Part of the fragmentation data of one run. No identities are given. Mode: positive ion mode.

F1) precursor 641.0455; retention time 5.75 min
(350.943 : 8)
(379.043 : 5)
(460.112 : 8)
(461.146 : 6)
(486.025 : 36)
(487.029 : 9)
(488.060 : 29)
(489.055 : 11)
(503.078 : 7)
(504.072 : 11)
(621.181 : 31)
(622.077 : 23)
(623.080 : 100)
(624.077 : 36)

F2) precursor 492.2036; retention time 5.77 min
(137.021 : 10)
(200.966 : 67)
(201.981 : 13)
(312.017 : 21)
(336.989 : 13)
(338.056 : 74)
(339.111 : 15)
(354.021 : 18)
(355.072 : 53)
(460.964 : 21)
(472.959 : 19)
(473.174 : 15)
(474.090 : 100)
(475.047 : 54)

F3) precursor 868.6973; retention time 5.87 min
(722.365 : 5)
(850.446 : 100)
(851.397 : 49)
(852.402 : 13)

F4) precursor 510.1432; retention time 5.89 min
(201.040 : 24)
(312.041 : 28)
(355.069 : 54)
(356.066 : 28)
(449.106 : 27)
(451.083 : 25)
(462.107 : 26)
(463.076 : 20)
(474.910 : 22)
(478.053 : 17)
(478.997 : 24)
(491.069 : 100)
(492.103 : 99)
(493.069 : 41)

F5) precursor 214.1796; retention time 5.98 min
(114.049 : 100)
(119.002 : 17)
(124.080 : 11)
(130.022 : 17)
(132.050 : 60)
(162.959 : 16)
(175.959 : 28)
(176.175 : 12)
(185.917 : 8)
(186.129 : 14)
(194.083 : 4)
(194.860 : 3)
(195.152 : 3)

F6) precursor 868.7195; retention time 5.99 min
(722.332 : 4)
(849.286 : 3)
(850.454 : 100)
(851.414 : 44)
(852.407 : 13)
(866.398 : 5)

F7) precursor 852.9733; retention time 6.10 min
(398.290 : 25)
(399.275 : 8)
(706.400 : 100)
(707.342 : 47)
(708.412 : 11)

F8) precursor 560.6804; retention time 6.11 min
(253.174 : 4)
(366.257 : 15)
(367.311 : 6)
(380.249 : 22)
(381.229 : 6)
(398.271 : 100)
(399.271 : 28)

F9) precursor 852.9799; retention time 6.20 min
(380.394 : 3)
(398.281 : 31)
(399.297 : 5)
(706.390 : 100)
(707.350 : 47)
(708.378 : 9)

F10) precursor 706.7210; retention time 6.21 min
(380.279 : 9)
(381.332 : 3)
(398.297 : 52)
(399.298 : 17)
(400.300 : 5)
(560.357 : 100)
(561.298 : 54)
(562.364 : 8)

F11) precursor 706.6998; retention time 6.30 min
(380.285 : 6)
(398.257 : 51)
(399.254 : 14)
(560.326 : 100)
(561.292 : 32)
(562.264 : 8)

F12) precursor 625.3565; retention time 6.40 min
(364.046 : 13)
(460.175 : 9)
(462.094 : 16)
(463.170 : 3)
(488.057 : 100)
(489.081 : 34)

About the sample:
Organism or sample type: Fungi
MS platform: amaZon X
Preparation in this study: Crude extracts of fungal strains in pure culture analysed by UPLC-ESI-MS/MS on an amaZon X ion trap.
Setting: root endosphere isolate
Method: UPLC-ESI-MS/MS, amaZon X
Material: crude extract of pure fungal culture
Study: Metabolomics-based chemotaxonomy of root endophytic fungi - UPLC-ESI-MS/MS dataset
